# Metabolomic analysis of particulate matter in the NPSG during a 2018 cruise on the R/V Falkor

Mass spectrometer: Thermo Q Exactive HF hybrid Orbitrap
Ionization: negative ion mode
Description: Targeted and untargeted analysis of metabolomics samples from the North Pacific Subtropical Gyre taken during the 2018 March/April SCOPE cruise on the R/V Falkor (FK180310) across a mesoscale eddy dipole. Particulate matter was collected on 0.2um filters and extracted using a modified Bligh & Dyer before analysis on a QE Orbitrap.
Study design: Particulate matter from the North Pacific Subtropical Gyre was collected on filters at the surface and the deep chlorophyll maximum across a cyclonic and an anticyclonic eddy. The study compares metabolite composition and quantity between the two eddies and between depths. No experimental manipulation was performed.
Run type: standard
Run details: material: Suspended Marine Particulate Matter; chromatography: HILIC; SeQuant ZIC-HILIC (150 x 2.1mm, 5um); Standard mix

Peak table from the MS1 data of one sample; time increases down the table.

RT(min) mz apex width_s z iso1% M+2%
8.63 217.108 9.8e4 29 - - -
8.63 103.998 8.5e4 12 - - -
8.63 103.039 7.6e4 17 - - -
8.64 152.970 1.2e5 9 - - -
8.66 315.084 2.8e5 14 - - -
8.66 154.946 1.2e5 14 - - -
8.66 174.940 1.0e5 11 - - -
8.67 134.985 1.1e5 14 - - -
8.67 83.993 8.9e4 7 - - -
8.69 134.035 4.3e5 4 - - -
8.69 163.062 4.3e5 4 - - -
8.69 159.067 4.1e5 4 - - -
8.69 157.051 3.8e5 5 - - -
8.69 123.055 3.7e5 4 - - -
8.69 81.045 3.6e5 6 - - -
8.69 133.051 3.6e5 4 - - -
8.69 118.040 3.2e5 8 - - -
8.69 147.067 2.9e5 4 - - -
8.69 124.051 2.6e5 16 - - -
8.69 189.077 2.3e5 7 - - -
8.69 173.082 2.2e5 9 - - -
8.69 90.009 2.1e5 14 - - -
8.69 121.040 2.1e5 6 - - -
8.69 93.008 2.0e5 9 - - -
8.69 198.078 1.8e5 23 - - -
8.69 161.046 1.7e5 3 - - -
8.69 144.056 1.6e5 14 - - -
8.69 213.089 1.5e5 4 - - -
8.69 96.056 1.5e5 23 - - -
8.69 80.011 1.4e5 78 - - -
8.69 99.019 1.4e5 14 - - -
8.69 74.024 1.2e5 4 - - -
8.69 119.060 1.0e5 10 - - -
8.69 117.091 9.6e4 16 - - -
8.69 200.094 8.4e4 4 - - -
8.69 171.138 8.2e4 8 - - -
8.70 68.013 5.0e5 4 - - -
8.70 136.051 4.8e5 4 - - -
8.70 130.040 4.7e5 10 - - -
8.70 171.067 4.7e5 4 - - -
8.70 105.045 4.5e5 9 - - -
8.70 82.029 4.5e5 6 - - -
8.70 122.035 3.9e5 4 - - -
8.70 65.997 3.6e5 19 - - -
8.70 95.024 3.3e5 4 - - -
8.70 150.066 3.0e5 8 - - -
8.70 175.062 2.8e5 4 - - -
8.70 111.055 2.7e5 5 - - -
8.70 149.046 2.5e5 4 - - -
8.70 108.019 2.4e5 8 - - -
8.70 177.077 2.4e5 6 - - -
8.70 172.062 1.7e5 5 - - -
8.70 111.019 1.5e5 7 - - -
8.70 225.089 1.5e5 8 - - -
8.70 134.071 1.4e5 7 - - -
8.70 216.089 1.3e5 5 - - -
8.70 158.046 1.3e5 11 - - -
8.70 183.067 9.5e4 11 - - -
8.70 220.179 8.3e4 9 - - -
8.72 227.088 4.1e5 12 - - -
8.72 562.874 1.5e5 14 - - -
8.72 201.113 1.4e5 60 - - -
8.73 60.870 5.1e5 13 - - -
8.73 220.046 2.5e5 13 - - -
8.73 115.039 1.2e5 23 - - -
8.73 141.965 9.5e4 20 - - -
8.76 227.340 1.5e5 6 - - -
8.76 417.065 8.2e4 6 - - -
8.81 416.564 2.9e5 43 - - -
8.81 105.959 9.7e4 8 - - -
8.81 213.149 9.1e4 30 - - -
8.81 129.091 9.0e4 22 - - -
8.84 125.899 2.6e5 30 - - -
8.84 134.071 1.3e5 7 - - -
8.85 142.962 1.1e5 21 - - -
8.85 273.135 9.7e4 9 - - -
8.87 96.969 1.4e5 14 - - -
8.87 60.016 9.5e4 7 - - -
8.87 151.039 8.6e4 8 - - -
8.88 227.336 1.6e5 32 - - -
8.88 92.959 1.3e5 8 - - -
8.88 152.970 1.1e5 9 - - -
8.88 117.003 7.9e4 11 - - -
8.88 136.862 6.9e4 5 - - -
8.90 132.867 2.0e5 12 - - -
8.90 125.035 1.5e5 8 - - -
8.91 348.870 3.8e5 16 - - -
8.94 61.036 2.3e5 52 - - -
8.96 417.066 1.1e5 5 - - -
8.96 136.957 1.0e5 15 - - -
8.97 60.957 2.8e5 26 - - -
8.97 61.009 1.5e5 26 - - -
8.97 393.535 1.4e5 11 - - -
8.99 75.008 1.8e5 55 - - -
8.99 237.124 1.3e5 40 - - -
8.99 227.334 1.2e5 4 - - -
8.99 74.024 9.4e4 10 - - -
9.02 61.027 1.7e5 10 - - -
9.02 101.023 1.4e5 16 - - -
9.03 154.946 1.7e5 4 - - -
9.03 856.104 9.6e4 8 - - -
9.03 149.962 8.2e4 6 - - -
9.05 127.896 9.8e4 25 - - -
9.08 227.339 1.8e5 34 - - -
9.08 171.138 1.1e5 38 - - -
9.09 157.051 5.1e5 8 - - -
9.09 134.035 5.1e5 5 - - -
9.09 65.997 5.0e5 4 - - -
9.09 82.040 5.0e5 4 - - -
9.09 122.035 5.0e5 5 - - -
9.09 130.040 5.0e5 11 - - -
9.09 107.024 4.8e5 5 - - -
9.09 123.055 4.8e5 5 - - -
9.09 133.051 4.1e5 5 - - -
9.09 186.078 3.9e5 6 - - -
9.09 175.062 3.9e5 7 - - -
9.09 111.055 3.8e5 5 - - -
9.09 159.066 3.8e5 11 - - -
9.09 110.035 3.5e5 4 - - -
9.09 93.008 3.3e5 8 - - -
9.09 95.024 3.2e5 4 - - -
9.09 147.067 3.1e5 8 - - -
9.09 138.066 3.0e5 4 - - -
9.09 134.071 2.5e5 7 - - -
9.09 177.077 2.3e5 4 - - -
9.09 146.071 2.3e5 10 - - -
9.09 149.046 2.2e5 12 - - -
9.09 125.035 2.0e5 7 - - -
9.09 198.078 1.7e5 11 - - -
9.09 137.035 1.7e5 17 - - -
9.09 133.040 1.7e5 10 - - -
9.09 121.040 1.5e5 9 - - -
9.09 202.073 1.5e5 8 - - -
9.09 184.062 1.4e5 10 - - -
9.09 96.056 1.3e5 10 - - -
9.09 116.024 1.2e5 11 - - -
9.09 117.091 1.0e5 14 - - -
9.09 190.073 9.8e4 5 - - -
9.09 201.113 9.0e4 5 - - -
9.11 83.993 9.7e4 7 - - -
9.12 208.948 8.5e4 9 - - -
9.14 162.066 2.3e5 17 - - -
9.14 144.102 1.6e5 10 - - -
9.14 149.994 1.2e5 45 - - -
9.17 834.136 1.6e5 48 - - -
9.17 311.897 1.1e5 9 - - -
9.18 216.089 9.3e4 12 - - -
9.20 141.965 7.4e4 9 - - -
9.21 60.870 5.0e5 6 - - -
9.21 427.549 1.7e5 20 - - -
9.21 157.015 1.5e5 60 - - -
9.23 145.051 4.8e5 9 - - -
9.24 60.967 4.5e5 7 - - -
9.24 60.979 1.5e5 28 - - -
9.26 61.027 2.3e5 7 - - -
9.26 422.050 1.1e5 7 - - -
9.26 149.962 8.3e4 9 - - -
9.27 61.009 1.3e5 17 - - -
9.27 129.091 9.3e4 16 - - -
9.29 410.564 3.2e5 35 - - -
9.29 60.957 2.4e5 29 - - -
9.30 822.135 1.7e5 22 - - -
9.30 152.970 1.1e5 27 - - -
9.32 141.965 1.3e5 6 - - -
9.33 61.002 3.7e5 8 - - -
9.33 307.043 3.2e5 14 - - -
9.33 312.398 1.1e5 8 - - -
9.35 421.549 2.3e5 22 - - -
9.37 68.013 4.6e5 5 - - -
9.37 92.024 4.3e5 4 - - -
9.37 74.024 1.5e5 6 - - -
9.37 116.927 1.1e5 12 - - -
9.37 83.993 9.9e4 6 - - -
9.38 162.066 1.7e5 4 - - -
9.38 61.005 1.3e5 18 - - -
9.38 114.019 1.1e5 14 - - -
9.38 105.959 8.7e4 11 - - -
9.38 220.178 7.6e4 7 - - -
9.40 114.935 5.1e5 159 - - -
9.40 562.874 1.5e5 14 - - -
9.40 115.039 1.4e5 23 - - -
9.40 844.105 1.1e5 11 - - -
9.41 204.018 9.4e4 10 - - -
9.41 154.946 8.4e4 5 - - -
9.43 76.997 1.1e5 8 - - -
9.43 213.149 1.0e5 8 - - -
9.43 102.055 7.7e4 7 - - -
9.44 134.960 4.6e5 151 - - -
9.44 60.974 1.6e5 47 - - -
9.46 158.963 1.3e5 5 - - -
9.46 427.548 1.1e5 9 - - -
9.47 165.018 1.8e5 19 - - -
9.49 61.017 5.0e5 10 - - -
9.49 263.114 1.5e5 70 - - -
9.50 60.870 3.8e5 9 - - -
9.50 61.017 2.5e5 5 - - -
9.50 203.092 1.2e5 78 - - -
9.52 121.051 4.9e5 5 - - -
9.52 105.045 4.7e5 7 - - -
9.52 130.040 4.5e5 5 - - -
9.52 133.051 3.2e5 5 - - -
9.52 144.056 2.1e5 5 - - -
9.52 90.009 2.1e5 6 - - -
9.52 198.078 2.0e5 15 - - -
9.52 146.071 1.7e5 5 - - -
9.52 133.040 1.7e5 5 - - -
9.52 177.077 1.6e5 16 - - -
9.52 116.024 1.5e5 5 - - -
9.52 202.073 1.5e5 5 - - -
9.52 185.082 1.4e5 5 - - -
9.52 405.084 1.1e5 6 - - -
9.52 97.065 8.0e4 9 - - -
9.53 92.024 5.1e5 5 - - -
9.53 163.062 5.0e5 4 - - -
9.53 82.029 4.9e5 4 - - -
9.53 157.051 4.7e5 5 - - -
9.53 171.067 4.5e5 5 - - -
9.53 122.035 4.5e5 4 - - -
9.53 82.040 4.4e5 4 - - -
9.53 123.055 4.2e5 6 - - -
9.53 150.066 3.8e5 5 - - -
9.53 111.055 3.6e5 5 - - -
9.53 159.066 3.5e5 7 - - -
9.53 66.009 3.4e5 3 - - -
9.53 110.035 3.2e5 5 - - -
9.53 175.062 3.2e5 5 - - -
9.53 124.051 3.0e5 5 - - -
9.53 95.024 2.9e5 5 - - -
9.53 93.008 2.9e5 3 - - -
9.53 65.997 2.7e5 7 - - -
9.53 162.066 2.7e5 6 - - -
9.53 186.078 2.7e5 7 - - -
9.53 147.067 2.6e5 5 - - -
9.53 149.046 2.4e5 5 - - -
9.53 189.077 2.1e5 10 - - -
9.53 187.062 2.0e5 23 - - -
9.53 121.040 1.8e5 20 - - -
9.53 96.056 1.6e5 8 - - -
9.53 137.035 1.6e5 5 - - -
9.55 423.095 2.1e5 15 - - -
9.55 171.138 1.1e5 6 - - -
9.56 134.046 1.2e5 41 - - -
9.56 385.110 1.1e5 7 - - -
9.56 84.008 1.1e5 18 - - -
9.56 348.870 1.1e5 25 - - -
9.56 312.397 8.7e4 10 - - -
9.58 142.962 1.2e5 30 - - -
9.58 273.135 9.3e4 7 - - -
9.58 116.927 9.2e4 10 - - -
9.59 175.009 1.7e5 9 - - -
9.59 233.103 1.5e5 79 - - -
9.59 125.899 1.3e5 9 - - -
9.59 117.003 8.4e4 17 - - -
9.61 61.002 3.1e5 7 - - -
9.61 89.023 9.4e4 11 - - -
9.61 101.023 8.6e4 4 - - -
9.62 141.965 1.0e5 14 - - -
9.64 213.073 1.3e5 40 - - -
9.67 60.974 1.4e5 31 - - -
9.67 61.010 1.4e5 17 - - -
9.67 105.959 1.3e5 11 - - -
9.67 150.959 1.0e5 10 - - -
9.68 92.024 4.6e5 6 - - -
9.68 82.040 4.6e5 4 - - -
9.68 81.045 4.5e5 4 - - -
9.68 136.051 4.3e5 4 - - -
9.68 163.062 4.3e5 4 - - -
9.68 123.055 4.2e5 5 - - -
9.68 130.040 3.1e5 4 - - -
9.68 65.997 3.1e5 5 - - -
9.68 157.051 3.1e5 4 - - -
9.68 138.066 2.8e5 5 - - -
9.68 110.035 2.6e5 4 - - -
9.68 114.019 2.0e5 5 - - -
9.68 74.024 1.8e5 15 - - -
9.68 146.071 1.4e5 6 - - -
9.68 137.035 1.4e5 10 - - -
9.68 149.046 1.3e5 5 - - -
9.68 161.046 1.3e5 11 - - -
9.70 289.129 1.2e5 19 - - -
9.70 213.149 8.3e4 12 - - -
9.71 107.933 1.2e5 41 - - -
9.73 208.949 9.7e4 15 - - -
9.74 560.876 2.3e5 37 - - -
9.74 346.872 1.4e5 25 - - -
9.76 61.027 2.4e5 6 - - -
9.76 94.963 8.7e4 7 - - -
9.76 217.108 8.4e4 11 - - -
9.77 237.124 1.5e5 30 - - -
9.77 114.019 1.2e5 18 - - -
9.77 103.998 9.5e4 23 - - -
9.77 76.997 9.2e4 8 - - -
9.77 114.973 8.9e4 20 - - -
9.79 100.039 1.3e5 36 - - -
9.79 80.011 9.7e4 23 - - -
9.79 158.963 9.1e4 6 - - -
9.80 82.040 4.3e5 5 - - -
9.80 92.024 3.7e5 4 - - -
9.80 148.051 3.6e5 4 - - -
9.80 136.051 3.6e5 4 - - -
9.80 122.035 3.3e5 4 - - -
9.80 131.035 3.2e5 5 - - -
9.80 107.024 2.5e5 14 - - -
9.80 310.898 1.0e5 9 - - -
9.80 173.977 9.4e4 7 - - -
9.82 84.008 1.3e5 13 - - -
9.82 421.548 1.2e5 8 - - -
9.82 194.969 9.4e4 16 - - -
9.83 61.027 2.7e5 23 - - -
9.83 344.036 1.1e5 17 - - -
9.83 152.970 1.1e5 20 - - -
9.85 61.009 1.5e5 17 - - -
9.85 129.091 7.4e4 14 - - -
9.86 129.018 2.5e5 205 - - -
9.86 809.122 1.6e5 33 - - -
9.86 136.957 1.0e5 8 - - -
9.86 230.955 7.2e4 13 - - -
9.88 61.017 5.0e5 11 - - -
9.89 60.967 5.1e5 10 - - -
9.89 393.535 2.8e5 26 - - -
9.91 808.120 4.9e5 28 - - -
9.91 404.057 3.4e5 12 - - -
9.91 60.957 2.7e5 13 - - -
9.91 255.032 1.7e5 32 - - -
9.91 213.073 1.1e5 24 - - -
9.91 237.124 9.2e4 20 - - -
9.91 146.024 8.7e4 6 - - -
9.92 414.541 4.9e5 37 - - -
9.92 105.935 2.2e5 58 - - -
9.92 135.970 1.3e5 66 - - -
9.94 130.040 3.2e5 13 - - -
9.94 171.067 2.8e5 17 - - -
9.94 227.333 1.6e5 18 - - -
9.94 75.008 1.2e5 11 - - -
9.94 146.071 1.1e5 11 - - -
9.94 144.056 1.1e5 22 - - -
9.94 99.019 6.9e4 9 - - -
9.95 830.089 2.7e5 22 1 55 -
9.95 231.087 1.2e5 15 - - -
9.97 415.042 2.4e5 14 - - -
9.97 156.942 8.8e4 18 - - -
9.98 134.960 4.7e5 147 - - -
9.98 117.091 1.2e5 52 - - -
9.98 328.905 1.1e5 12 - - -
10.00 94.963 7.5e4 10 - - -
10.01 158.030 1.5e5 13 - - -
10.01 256.922 9.1e4 8 - - -
10.01 116.927 6.8e4 6 - - -
10.03 118.050 2.3e5 11 - - -
10.03 61.036 2.1e5 7 - - -
10.04 65.013 4.4e5 5 - - -
10.04 65.997 2.6e5 10 - - -
10.04 415.540 1.7e5 32 - - -
10.04 149.046 1.4e5 6 - - -
10.04 404.557 1.1e5 18 - - -
10.04 119.024 1.1e5 14 - - -
10.06 61.010 1.2e5 9 - - -
10.06 157.015 1.0e5 10 - - -
10.06 171.138 9.7e4 22 - - -
10.07 78.918 1.1e5 37 - - -
10.07 311.897 1.0e5 18 - - -
10.09 250.093 2.2e5 11 - - -
10.09 61.005 1.4e5 12 - - -
10.09 202.073 1.1e5 10 - - -
10.09 216.021 6.1e4 8 - - -
10.10 89.023 2.4e5 13 - - -
10.10 174.974 1.1e5 44 - - -
10.10 220.179 8.9e4 14 - - -
10.12 61.027 2.4e5 31 - - -
10.12 147.067 2.3e5 7 - - -
10.12 83.993 1.1e5 24 - - -
10.13 68.013 4.6e5 6 - - -
10.13 92.024 4.5e5 5 - - -
10.13 136.051 4.4e5 5 - - -
10.13 131.035 4.2e5 9 - - -
10.13 163.062 4.2e5 4 - - -
10.13 82.040 3.9e5 4 - - -
10.13 186.078 2.7e5 5 - - -
10.13 162.067 2.6e5 6 - - -
10.13 227.335 1.9e5 26 - - -
10.13 177.077 1.7e5 19 - - -
10.13 146.071 1.3e5 16 - - -
10.16 80.011 1.1e5 12 - - -
10.19 98.006 3.5e5 13 - - -
10.19 101.023 1.1e5 8 - - -
10.19 852.144 8.6e4 4 - - -
10.21 194.969 1.1e5 29 - - -
10.21 114.018 1.1e5 5 - - -
10.22 228.081 2.8e5 12 - - -
10.22 60.975 1.6e5 7 - - -
10.22 61.009 1.6e5 30 - - -
10.22 141.965 8.1e4 21 - - -
10.22 146.024 6.5e4 7 - - -
10.24 259.119 1.1e5 30 - - -
10.25 130.061 1.8e5 13 - - -
10.25 149.046 1.1e5 5 - - -
10.25 311.398 8.3e4 6 - - -
10.25 105.959 7.0e4 5 - - -
10.27 82.029 3.9e5 6 - - -
10.27 425.569 2.9e5 14 - - -
